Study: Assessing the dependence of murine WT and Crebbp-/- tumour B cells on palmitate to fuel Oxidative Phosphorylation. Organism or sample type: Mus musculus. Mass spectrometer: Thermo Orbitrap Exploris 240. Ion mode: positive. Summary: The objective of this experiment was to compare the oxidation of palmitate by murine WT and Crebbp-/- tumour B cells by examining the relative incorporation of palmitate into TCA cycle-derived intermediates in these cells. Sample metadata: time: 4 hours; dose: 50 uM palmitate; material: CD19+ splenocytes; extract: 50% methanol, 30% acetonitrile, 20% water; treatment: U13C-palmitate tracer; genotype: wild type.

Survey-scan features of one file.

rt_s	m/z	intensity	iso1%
479	223.144	2.0e5	-
479	269.248	5.8e4	-
479	406.203	5.4e4	-
480	106.077	6.5e5	-
480	315.123	5.8e4	-
480	261.121	5.8e4	-
480	478.092	5.2e4	-
480	167.107	5.0e4	-
481	664.117	9.0e5	23
481	332.562	1.0e5	-
481	143.082	5.1e4	-
481	353.087	4.8e4	-
481	102.091	4.8e4	-
481	308.197	4.8e4	-
482	301.143	1.4e5	-
482	88.048	1.3e5	-
482	386.069	6.3e4	-
482	203.081	3.3e5	-
482	108.084	1.8e5	-
482	104.073	1.2e5	-
482	686.099	1.0e5	-
482	89.070	8.6e4	-
482	374.037	7.0e4	-
482	212.116	6.4e4	-
482	182.190	5.8e4	-
482	369.005	5.4e4	-
482	185.117	5.2e4	-
482	125.071	4.8e4	-
483	95.061	1.0e6	-
483	107.081	5.6e5	-
483	150.128	2.9e5	11
483	306.076	1.8e5	-
483	486.281	1.5e5	31
483	89.051	1.4e5	-
483	346.038	1.3e5	-
483	557.126	1.2e5	-
483	563.143	1.1e5	-
483	659.139	6.5e4	-
483	653.122	6.1e4	-
483	655.154	5.3e4	-
483	76.021	5.2e4	-
484	352.055	2.7e5	-
484	637.157	2.4e5	22
484	313.108	2.3e5	-
484	309.089	1.6e5	-
484	179.048	1.2e5	-
484	318.169	8.6e4	-
484	105.068	6.7e4	-
484	752.249	6.1e4	-
485	118.086	7.8e5	-
485	541.161	6.7e5	20
485	153.077	5.1e5	-
485	615.175	2.7e5	32
485	311.101	2.6e5	-
485	346.047	2.2e5	-
485	513.140	6.6e4	-
485	323.102	6.1e4	-
485	491.158	5.2e4	-
485	265.166	5.2e4	-
485	202.107	5.1e4	-
486	164.143	4.0e5	-
486	312.105	1.9e5	-
486	215.158	6.1e4	-
486	524.196	5.1e4	-
486	225.185	5.1e4	-
486	335.090	4.8e4	-
486	587.750	4.8e4	-
487	403.112	8.3e4	-
487	252.049	6.7e4	-
487	333.083	6.2e4	-
487	185.128	4.9e4	-
487	334.087	4.8e4	-
488	371.316	1.4e5	-
488	493.091	1.0e5	-
488	345.084	9.7e4	-
488	495.098	7.0e4	-
488	177.033	6.9e4	-
488	119.090	6.4e4	-
488	170.129	5.1e4	-
489	147.092	3.4e5	-
489	148.056	1.3e5	-
489	212.110	8.6e4	-
489	131.118	5.8e4	-
490	102.055	7.9e5	-
490	212.089	5.3e5	-
490	134.063	3.1e5	-
490	768.123	7.3e4	-
490	201.112	5.6e4	-
490	199.169	5.1e4	-
491	95.061	9.7e5	-
491	132.057	9.1e5	-
491	85.048	2.6e5	-
491	226.038	1.3e5	-
491	333.061	1.1e5	-
491	212.114	9.1e4	-
491	172.049	8.7e4	-
491	361.183	7.7e4	-
491	88.058	7.1e4	-
491	317.096	5.4e4	-
491	169.097	5.1e4	-
491	506.205	4.8e4	-
492	106.050	1.0e6	-
492	76.039	4.5e5	-
492	86.051	3.3e5	-
492	362.158	2.3e5	-
492	105.065	1.4e5	-
492	381.130	7.7e4	-
492	485.131	7.3e4	-
492	212.074	6.6e4	-
492	483.124	6.5e4	-
492	334.064	6.4e4	-
492	331.202	5.4e4	-
493	84.045	9.0e5	-
493	131.053	5.2e5	-
493	361.155	4.1e5	-
493	192.024	3.1e5	22
493	363.162	1.7e5	-
493	238.045	1.7e5	-
493	170.042	1.6e5	-
493	427.151	1.5e5	-
493	212.052	1.4e5	-
493	194.031	1.4e5	-
493	150.071	9.4e4	-
493	482.120	8.6e4	-
493	530.271	8.2e4	54
493	364.165	8.2e4	-
493	337.074	8.1e4	-
493	406.223	6.8e4	-
493	480.114	6.7e4	-
493	195.034	6.4e4	-
493	486.134	6.3e4	-
493	481.117	5.8e4	-
493	197.153	5.4e4	-
493	297.120	4.8e4	-
493	230.175	4.7e4	-
493	132.057	9.9e5	-
493	359.148	9.4e5	29
493	216.063	4.4e5	-
493	104.062	2.8e5	-
493	103.058	2.2e5	-
493	425.179	1.9e5	-
493	87.055	1.8e5	-
493	135.067	1.4e5	-
493	335.067	1.3e5	-
493	149.058	1.2e5	-
493	336.071	8.8e4	-
493	297.160	8.2e4	-
493	290.072	8.2e4	-
493	229.041	6.2e4	-
493	401.195	6.1e4	-
493	289.140	5.9e4	-
493	579.278	5.5e4	-
493	154.044	5.0e4	-
493	286.238	4.9e4	-
493	198.052	4.9e4	-
493	206.139	4.9e4	-
494	214.099	9.0e5	11
494	213.095	8.6e5	-
494	383.218	8.1e5	-
494	186.124	5.2e5	-
494	365.207	3.4e5	-
494	192.138	2.6e5	-
494	178.123	2.1e5	-
494	168.069	1.9e5	-
494	270.148	1.2e5	-
494	391.284	1.1e5	-
494	238.107	1.0e5	-
494	394.189	9.7e4	-
494	340.081	9.4e4	-
494	380.174	8.8e4	-
494	198.124	8.8e4	-
494	196.080	8.6e4	-
494	312.326	7.7e4	-
494	336.181	7.3e4	-
494	229.199	7.0e4	-
494	148.067	6.9e4	-
494	316.285	6.7e4	-
494	419.316	6.7e4	-
494	350.327	6.6e4	-
494	405.173	6.4e4	-
494	252.049	5.9e4	-
494	236.128	5.9e4	-
494	421.174	5.9e4	-
494	235.077	5.4e4	-
494	299.258	5.0e4	-
495	123.055	1.2e5	-
495	484.127	9.7e4	-
495	339.078	5.4e4	-
495	175.108	5.2e4	-
496	227.034	1.3e5	-
496	309.129	7.2e4	-
496	149.060	6.7e4	-
497	329.149	9.4e5	11
497	192.159	6.8e4	-
497	353.108	6.2e4	-
497	397.095	6.1e4	-
497	119.058	5.8e4	-
497	100.039	5.1e4	-
498	447.161	1.2e5	-
499	461.139	1.6e5	-
499	656.253	1.5e5	38
499	291.069	9.6e4	-
499	325.610	8.9e4	-
499	367.130	6.1e4	-
499	283.165	6.0e4	-
499	243.134	5.1e4	-
500	95.061	9.7e5	-
500	134.045	8.7e5	-
500	184.067	4.5e5	-
500	284.033	3.0e5	-
500	531.136	1.0e5	-
500	228.037	8.3e4	-
500	495.121	7.8e4	-
500	156.042	6.8e4	-
500	397.184	5.7e4	-
500	226.107	4.8e4	-
500	301.127	4.8e4	-
501	136.052	7.4e5	-
501	417.143	4.7e5	15
501	222.029	1.5e5	-
501	491.157	1.2e5	-
501	513.139	1.1e5	-
501	606.249	1.1e5	-
501	425.045	9.2e4	-
501	297.588	8.9e4	-
501	431.154	6.9e4	-
501	281.058	6.6e4	-
501	465.984	5.5e4	-
501	383.205	5.3e4	-
502	473.139	5.2e5	14
502	427.106	4.4e5	-
502	389.121	2.2e5	-
502	125.000	9.2e4	-
502	86.097	8.0e4	-
502	339.108	7.5e4	-
502	226.994	7.4e4	-
502	455.128	6.1e4	-
502	363.082	5.8e4	-
502	195.138	5.5e4	-
502	256.166	4.9e4	-
503	263.050	2.2e5	-
503	361.075	1.2e5	-
503	311.599	1.1e5	-
503	355.058	7.9e4	-
503	377.151	7.2e4	-
503	308.591	5.3e4	-
503	144.066	4.9e4	-
504	138.058	5.6e5	-
504	184.078	4.0e5	-
504	587.249	1.0e5	40
504	184.108	9.8e4	-
504	341.100	7.1e4	-
504	366.025	6.8e4	-
504	422.184	6.4e4	-
504	491.105	5.6e4	-
504	551.116	5.5e4	-
504	98.984	5.2e4	-
504	490.102	4.9e4	-
505	176.103	1.5e5	-
505	339.093	1.2e5	-
505	159.076	7.5e4	-
505	246.156	6.4e4	-
506	340.028	4.4e5	-
506	116.034	3.1e5	-
506	162.076	2.3e5	-
506	118.041	1.1e5	-
506	345.133	8.5e4	-
506	206.102	8.0e4	-
506	117.038	7.8e4	-
507	161.107	7.3e5	-
507	89.043	2.8e5	-
507	90.046	2.8e5	-
507	441.077	1.1e5	-
507	309.043	1.0e5	-
507	119.044	8.3e4	-
507	347.139	7.6e4	-
507	443.084	7.2e4	-
507	290.073	6.3e4	-
507	186.080	5.9e4	-
507	488.096	5.5e4	-
507	322.602	5.4e4	-
507	444.087	5.4e4	-
507	445.091	5.2e4	-
507	331.202	4.9e4	-
507	212.100	8.6e5	-
507	88.039	7.7e5	-
507	212.103	4.2e5	-
507	305.029	2.2e5	-
507	308.039	1.5e5	-
507	74.024	1.4e5	-
507	212.023	1.2e5	-
507	91.050	1.1e5	-
507	442.080	1.0e5	-
507	440.074	9.8e4	-
507	76.030	6.9e4	-
507	439.070	6.4e4	-
507	438.067	5.8e4	-
507	206.139	5.5e4	-
507	202.107	5.5e4	-
508	212.090	4.7e5	-
508	307.036	1.6e5	-
508	389.097	1.3e5	-
508	179.012	1.1e5	-
508	156.027	9.1e4	-
508	134.048	5.9e4	-
508	516.117	5.7e4	-
508	76.076	5.6e4	-
509	178.009	3.2e5	-
509	306.033	1.0e5	-
509	212.080	7.2e4	-
509	329.018	6.7e4	-
509	292.142	5.7e4	-
509	384.115	5.3e4	-
509	158.033	5.0e4	-
510	180.015	1.6e5	-
510	181.019	1.1e5	-
510	216.123	4.8e4	-
511	358.122	3.5e5	14
511	245.113	8.4e4	-
511	383.080	7.0e4	-
511	390.100	6.7e4	-
511	391.103	5.8e4	-
511	318.177	5.5e4	-
512	336.140	2.6e5	-
512	215.025	5.1e4	-
513	213.018	9.6e4	-
513	235.000	5.2e4	-
515	245.074	6.7e4	-
516	450.158	8.2e4	-
516	263.146	7.4e4	-
517	97.991	2.8e5	-
517	447.161	1.0e5	-
518	95.061	9.3e5	-
518	209.069	5.7e4	-
519	252.049	6.4e4	-
520	405.200	5.2e5	-
521	244.191	9.6e4	-
521	238.107	6.2e4	-
521	205.082	4.7e4	-
521	560.079	1.6e5	19
521	489.115	1.1e5	-
521	502.728	8.8e4	-
521	401.140	7.3e4	-
521	137.984	6.6e4	-
521	600.284	6.3e4	-
521	142.086	5.6e4	-
522	406.203	1.2e5	-
522	866.762	9.2e4	-
522	511.733	7.5e4	-
522	582.273	6.5e4	-
523	397.184	9.8e4	44
523	123.040	8.5e4	-
523	610.232	5.3e4	-
524	231.098	2.3e5	12
524	406.189	2.1e5	39
524	193.095	1.8e5	-
524	446.169	1.8e5	-
524	343.164	9.2e4	-
525	212.090	3.5e5	-
525	404.161	2.2e5	15
525	325.043	2.0e5	18
525	656.253	9.7e4	-
525	434.039	5.7e4	-
525	212.138	5.5e4	-
525	356.006	4.9e4	-
526	97.991	3.4e5	-
526	291.069	2.0e5	-
526	347.025	9.1e4	-
526	335.158	6.8e4	-
526	558.113	4.8e4	-
527	128.954	8.0e4	-
527	216.066	6.8e4	-
527	166.975	5.4e4	-
527	275.091	5.1e4	-
528	96.957	9.1e4	-
528	212.034	7.4e4	-
528	296.064	7.3e4	-
528	191.066	6.6e4	-
528	654.060	5.3e4	-
529	632.078	1.2e5	28
529	388.342	4.9e4	-
530	625.116	9.7e4	46
530	182.085	7.5e4	-
530	284.995	7.0e4	-
530	194.102	4.9e4	-
531	608.089	4.6e5	29
531	610.096	3.1e5	24
531	263.013	2.7e5	-
531	212.044	8.2e4	-
531	421.174	6.5e4	-
531	652.053	6.1e4	-
531	202.922	5.5e4	-
532	118.086	7.2e5	-
532	630.071	1.6e5	40
532	256.059	7.5e4	-
532	627.123	7.3e4	-
532	452.119	6.9e4	-
534	139.018	2.4e5	-
534	290.035	1.6e5	-
534	159.088	6.9e4	-
